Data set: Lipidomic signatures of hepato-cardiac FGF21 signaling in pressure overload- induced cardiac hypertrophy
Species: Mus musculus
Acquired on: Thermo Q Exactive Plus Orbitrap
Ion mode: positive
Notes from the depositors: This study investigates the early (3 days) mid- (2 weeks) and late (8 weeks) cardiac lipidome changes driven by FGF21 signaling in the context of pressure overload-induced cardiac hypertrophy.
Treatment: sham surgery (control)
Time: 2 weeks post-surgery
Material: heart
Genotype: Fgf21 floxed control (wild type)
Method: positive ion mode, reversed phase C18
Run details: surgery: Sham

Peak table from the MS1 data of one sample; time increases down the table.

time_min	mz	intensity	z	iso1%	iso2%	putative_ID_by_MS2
0.52	225.2089	3.4e6	-	-	-
0.52	211.1935	2.3e6	-	-	-
0.55	316.2110	2.0e7	-	-	-	C16H30NO5+
0.55	243.1823	1.0e7	-	-	-
0.55	485.3577	8.8e6	-	-	-
0.55	202.1798	8.4e6	-	-	-	4-Hydroxy-1-(2-hydroxyethyl)-2,2,6,6-tetramethylpiperidine, C11H23NO2 [M+H]+
0.55	388.2529	5.8e6	-	-	-
0.55	344.2270	5.5e6	-	-	-	C14H34NO8+
0.55	239.1483	5.0e6	-	-	-
0.55	432.2794	4.4e6	-	-	-
0.55	272.1848	4.0e6	-	-	-
0.55	283.1743	3.3e6	-	-	-
0.55	221.1695	2.8e6	-	-	-
0.55	195.1224	2.5e6	-	-	-
0.55	160.1329	2.2e6	-	-	-
0.58	182.1901	3.8e7	-	-	-	C12H24N+
0.58	300.1989	8.1e6	-	-	-
0.58	198.1849	2.4e6	-	-	-
0.61	170.0659	7.5e6	-	-	-
0.61	151.0350	6.7e6	-	-	-
0.61	251.1848	3.1e6	-	-	-
0.65	344.2062	4.7e6	-	-	-	C17H30NO6+
0.65	316.2477	2.2e6	-	-	-	CAR 10:0, C17H33NO4 [M+H]+
0.68	583.3773	5.3e6	2	65	-
0.75	346.3099	3.4e6	1	25	-	C23H40NO+
0.75	724.9667	3.0e6	2	84	-
0.75	368.2792	2.2e6	-	-	-	CAR 14:2, C21H37NO4 [M+H]+
0.75	483.6465	2.1e6	-	-	-
0.79	344.2792	2.7e6	-	-	-
0.82	304.2992	1.6e7	1	23	-	Benzododecinium, C21H38N [M]+
0.82	370.2946	5.6e6	1	22	-
0.82	500.3343	2.0e6	-	-	-
0.86	396.3102	6.2e6	1	25	-
0.86	567.3638	2.2e6	-	-	-
0.93	568.3391	5.6e7	1	33	-	LPC 22:6, C30H50NO7P [M+H]+
0.93	486.3545	2.1e7	-	-	-
0.93	500.3700	1.1e7	-	-	-
0.96	399.2497	2.8e7	1	20	-
0.96	526.2918	1.6e7	1	28	-	LPE 22:6, C27H44NO7P [M+H]+
0.96	372.3099	9.7e6	1	24	-
0.96	279.1584	3.1e6	-	-	-
0.99	850.5415	2.7e6	1	49	-
0.99	416.3362	2.2e6	-	-	-	CAR 16:0;O, C23H45NO5 [M+H]+
0.99	418.3520	2.0e6	1	25	-
1.03	520.3390	2.2e7	1	29	-	LPC 18:2, C26H50NO7P [M+H]+
1.03	398.3258	5.2e6	1	25	-	CAR 16:1, C23H43NO4 [M+H]+
1.03	448.3414	4.6e6	1	29	-	CAR 20:4, C27H45NO4 [M+H]+
1.03	678.4782	2.1e6	-	-	-
1.06	332.3305	9.9e7	1	24	3	C23H42N+
1.06	634.4521	4.0e6	-	-	-	Nonoxynol-9, C33H60O10 [M+NH4]+
1.09	424.3414	7.4e6	1	27	-	C25H46NO4+
1.09	590.4261	5.0e6	1	34	-
1.09	546.3996	4.9e6	1	30	-
1.12	502.3733	5.2e6	1	30	-
1.12	366.3361	2.1e6	-	-	-
1.15	458.3473	4.0e6	1	25	-
1.19	466.2924	5.1e6	1	24	-	LPE 17:1, C22H44NO7P [M+H]+
1.19	300.2892	2.2e6	-	-	-
1.19	414.3210	2.1e6	1	23	-	C23H44NO5+
1.26	496.3390	2.2e8	1	27	5
1.26	360.3614	3.1e7	1	28	4
1.26	530.3462	2.8e7	1	34	6	C31H48NO6+
1.26	502.3139	1.4e7	1	30	-	C29H44NO6+
1.26	485.2898	1.1e7	1	31	-	C29H41O6+
1.26	544.3618	8.8e6	1	35	-
1.26	518.3207	6.4e6	1	26	4
1.26	586.4091	5.7e6	1	37	6
1.26	543.3418	5.4e6	1	33	2
1.26	572.3934	4.7e6	1	29	6
1.26	529.3261	3.7e6	1	28	-
1.26	558.3777	2.1e6	-	-	-
1.30	400.3412	1.6e7	1	25	2	C23H46NO4+
1.30	512.4147	2.0e6	1	29	-
1.33	522.3546	1.1e7	1	28	5	LPC 18:1, C26H52NO7P [M+H]+
1.33	454.2922	3.5e6	1	25	-	LPE 16:0, C21H44NO7P [M+H]+
1.33	402.3568	2.5e6	-	-	-
1.34	426.3571	1.2e7	1	27	4	C25H48NO4+
1.45	360.3620	4.1e7	1	27	3	C25H46N [M]+
1.45	682.3631	2.1e6	-	-	-
1.49	510.3554	2.4e6	1	27	4
1.78	524.3705	1.9e8	1	29	5
1.78	546.3514	7.6e6	1	29	4	C26H54NNaO7P+
1.80	428.3726	1.1e7	1	27	3
1.89	482.3236	8.4e6	1	26	4
1.98	422.3991	2.3e6	1	29	-	C27H52NO2+
2.06	388.3936	6.2e6	1	30	4
2.17	440.4095	8.1e7	1	30	5	C27H54NO3+
2.18	466.3287	2.1e6	1	28	3
2.94	747.5931	3.9e6	1	43	10
2.94	381.2973	3.7e6	1	24	-
3.04	391.2841	4.0e6	1	27	3
3.04	436.3421	2.6e6	1	27	4
3.16	468.4409	4.4e7	1	32	5	C29H58NO3+
3.23	708.4160	7.1e6	1	42	9
3.23	722.4312	4.4e6	1	42	9
3.23	666.3688	3.8e6	1	39	8
3.23	680.3840	2.0e6	1	37	8
3.23	621.3110	2.0e6	1	32	-	C33H51O7P2+
3.32	679.5626	5.5e6	1	44	10
3.32	340.2842	5.1e6	2	44	-
3.36	723.5885	1.3e7	1	46	11
3.36	362.2971	7.6e6	2	45	-
3.47	368.4248	2.2e6	1	27	3
3.54	723.5888	1.0e7	1	47	12
3.54	362.2971	3.2e6	2	48	-
3.60	540.4259	1.4e7	1	34	6	C31H58NO6+
3.71	338.3413	3.9e6	1	25	2	FA 22:1 amide, C22H43NO [M+H]+
4.03	481.8737	4.1e6	2	59	-
4.11	503.8869	7.8e6	2	64	-
4.11	1006.7664	2.8e6	1	64	21
4.32	707.5937	2.1e6	1	47	12
4.32	354.2997	2.0e6	2	48	-
4.35	503.8866	3.3e6	2	63	-
4.41	422.3987	2.6e7	1	29	4
4.42	554.4411	8.6e6	1	35	6	C32H60NO6+
4.42	751.6195	5.4e6	1	47	11
4.42	376.3127	3.2e6	2	49	-
4.47	828.5526	9.4e6	1	52	14	PC 40:9, C48H78NO8P [M+H]+
4.72	878.5671	1.4e7	1	54	17	PC 44:12, C52H80NO8P [M+H]+
4.72	786.5066	7.3e6	1	48	12
4.75	751.6197	3.5e6	1	48	12
4.78	804.5531	5.9e6	1	49	13	PC 38:7, C46H78NO8P [M+H]+
4.84	568.4571	5.8e6	1	35	6	C33H62NO6+
4.86	778.5380	1.5e7	1	48	-	PC 36:6, C44H76NO8P [M+H]+
4.96	780.5527	1.3e7	1	46	12	PC 36:5, C44H78NO8P [M+H]+
4.96	645.4766	3.5e6	2	82	-
4.99	701.5598	4.7e6	1	41	9	SM 34:2;O2, C39H77N2O6P [M+H]+
5.03	854.5681	9.3e6	1	54	15	PC 42:10, C50H80NO8P [M+H]+
5.13	804.5507	2.5e7	1	47	13	PC 38:7, C46H78NO8P [M+H]+
5.14	880.5842	3.7e6	1	55	16
5.28	184.0729	2.2e6	1	7	-	C5H15NO4P+
5.29	830.5629	1.0e9	1	49	11
5.29	833.5571	2.0e6	1	9	-
5.34	762.5060	1.1e7	1	46	12
5.34	812.5224	3.7e6	1	61	20
5.40	852.5473	5.9e6	1	50	12
5.41	730.5380	9.4e6	1	43	10	PC 32:2, C40H76NO8P [M+H]+
5.41	888.6208	2.3e6	1	56	17
5.46	517.9018	2.7e6	2	67	-
5.49	689.5594	5.8e6	1	41	9
5.56	792.5499	3.2e7	1	40	12	C45H79NO8P+
5.62	792.5364	4.6e6	-	-	-
5.64	810.5021	2.1e6	1	49	13
5.66	788.5194	1.7e8	1	43	10
5.66	764.5586	2.1e6	1	48	13	PC O-36:6, C44H78NO7P [M+H]+
5.67	806.5653	1.2e8	1	52	14	PC 38:6, C46H80NO8P [M+H]+
5.67	856.5831	8.6e6	1	55	15	PC 42:9, C50H82NO8P [M+H]+
5.70	780.5532	4.6e7	1	48	-
5.72	756.5539	2.1e7	1	45	11	PC 34:3, C42H78NO8P [M+H]+
5.78	832.5814	2.1e7	1	47	13
5.78	719.5696	2.8e6	1	38	9
5.79	575.5029	5.3e6	1	39	8	C37H67O4+
5.79	764.5434	3.2e6	1	44	11	C40H79NO10P+
5.84	818.5677	1.3e7	1	48	13	C47H81NO8P+
5.94	814.5728	8.1e6	1	52	-
5.95	782.5633	1.5e8	1	45	10
5.95	804.5496	5.4e6	1	45	-
5.96	768.5542	3.5e6	1	44	11
6.00	582.4722	2.8e6	1	35	6	C34H64NO6+
6.05	814.5383	2.6e6	1	48	14
6.07	764.5232	7.8e6	1	48	12
6.18	790.5380	1.4e7	1	47	11
6.18	776.5229	7.4e6	1	44	11
6.18	369.3506	4.3e6	1	28	-	C27H45+
6.21	744.5537	2.3e7	1	43	10
6.21	756.5538	1.8e7	1	44	11
6.21	816.5876	8.1e6	1	51	14	PC O-40:8, C48H82NO7P [M+H]+
6.21	794.5692	8.0e6	1	50	12
6.21	776.5580	4.3e6	1	50	11
6.21	822.5969	3.4e6	1	51	-	C47H85NO8P+
6.24	828.5471	6.7e6	1	53	-
6.24	928.5900	3.4e6	1	55	-	PI 40:6, C49H83O13P [M+NH4]+
6.27	864.6207	2.7e6	-	-	-
6.28	184.0728	1.4e7	1	7	-	C5H15NO4P+
6.28	651.5338	4.0e6	1	46	9
6.31	703.5750	1.4e8	1	39	9
6.31	450.4292	3.6e6	1	32	-	C29H56NO2+
6.34	806.5642	3.9e9	1	48	11	C46H81NO8P+
6.34	201.7660	3.2e6	-	-	-
6.37	740.5219	6.3e6	1	48	10
6.39	772.5272	3.8e7	1	49	12
6.44	706.5380	2.1e7	1	40	9	C38H76NO8P [M+H]+
6.49	809.5587	2.0e6	1	15	-
6.55	832.5805	2.7e8	1	52	16	PC 40:7, C48H82NO8P [M+H]+
6.55	770.5691	4.6e6	1	50	11	C43H81NO8P+
6.58	836.5411	4.7e7	1	51	14
6.60	729.5909	1.9e7	1	42	10	SM 36:2;O2, C41H81N2O6P [M+H]+
6.70	792.5538	4.4e6	1	49	-	C45H79NO8P+
6.70	224.1276	2.1e6	1	12	-	C12H18NO3+
6.73	627.5347	5.6e7	1	43	9
6.73	732.5540	4.7e7	1	42	9
6.73	904.5892	2.9e7	1	50	14
6.73	887.5629	1.2e7	1	54	15
6.73	766.5737	8.2e6	1	46	13
6.73	904.5677	5.1e6	1	55	17
6.73	887.5415	2.0e6	1	56	-
6.80	858.5989	1.1e7	1	55	17
6.80	184.0729	5.9e6	1	6	-	C5H15NO4P+
6.80	623.5027	5.1e6	1	54	15
6.83	782.5655	1.2e9	1	48	14
